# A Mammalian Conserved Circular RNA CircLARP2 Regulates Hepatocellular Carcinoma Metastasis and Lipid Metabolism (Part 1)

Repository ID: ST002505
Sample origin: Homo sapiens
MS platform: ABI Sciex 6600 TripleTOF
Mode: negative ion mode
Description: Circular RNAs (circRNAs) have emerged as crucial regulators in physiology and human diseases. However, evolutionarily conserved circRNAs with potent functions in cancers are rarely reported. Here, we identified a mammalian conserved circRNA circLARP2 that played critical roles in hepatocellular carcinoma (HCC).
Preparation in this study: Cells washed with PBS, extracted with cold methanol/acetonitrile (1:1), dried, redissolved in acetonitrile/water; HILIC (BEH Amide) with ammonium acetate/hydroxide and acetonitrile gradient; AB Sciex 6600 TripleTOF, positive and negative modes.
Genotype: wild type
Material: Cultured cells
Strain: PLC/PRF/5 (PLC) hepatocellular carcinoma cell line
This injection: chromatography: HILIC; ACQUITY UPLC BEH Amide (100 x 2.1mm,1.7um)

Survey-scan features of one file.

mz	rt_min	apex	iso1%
221.0599	8.35	6.7e3	11
338.9895	8.35	2.5e3	-
378.0097	8.36	1.3e3	-
608.0837	8.36	1.2e3	-
211.0012	8.36	1.1e3	-
426.0807	8.39	5.0e3	-
190.4259	8.39	1.2e3	-
248.0244	8.40	1.1e3	-
1091.3484	8.43	1.9e3	42
545.1716	8.43	1.5e3	-
1031.3299	8.43	1.4e3	68
241.0565	8.46	1.5e3	-
485.2027	8.49	1.1e3	20
596.1951	8.50	1.4e3	64
626.2021	8.51	3.1e3	49
131.0822	8.55	1.6e3	-
426.0238	8.58	5.7e3	-
611.1460	8.58	3.5e3	-
554.1248	8.58	2.3e3	-
608.0820	8.58	2.1e3	-
677.2224	8.58	2.0e3	67
698.2289	8.58	1.1e3	83
798.7619	8.58	1.1e3	-
707.2343	8.59	4.2e3	61
404.0005	8.59	2.3e3	-
788.2617	8.61	1.3e3	82
236.9028	8.62	3.0e3	-
296.9834	8.62	2.2e3	-
403.9965	8.65	1.6e3	-
243.0271	8.66	1.3e3	-
296.0349	8.68	1.8e3	24
515.2953	8.70	4.4e3	25
194.9475	8.71	1.5e3	-
295.9949	8.75	1.6e3	-
254.9131	8.75	1.3e3	-
427.0802	8.77	1.7e3	-
385.0061	8.79	1.4e3	-
368.0562	8.80	3.9e3	-
247.0387	8.82	1.6e3	-
243.0297	8.82	1.1e3	-
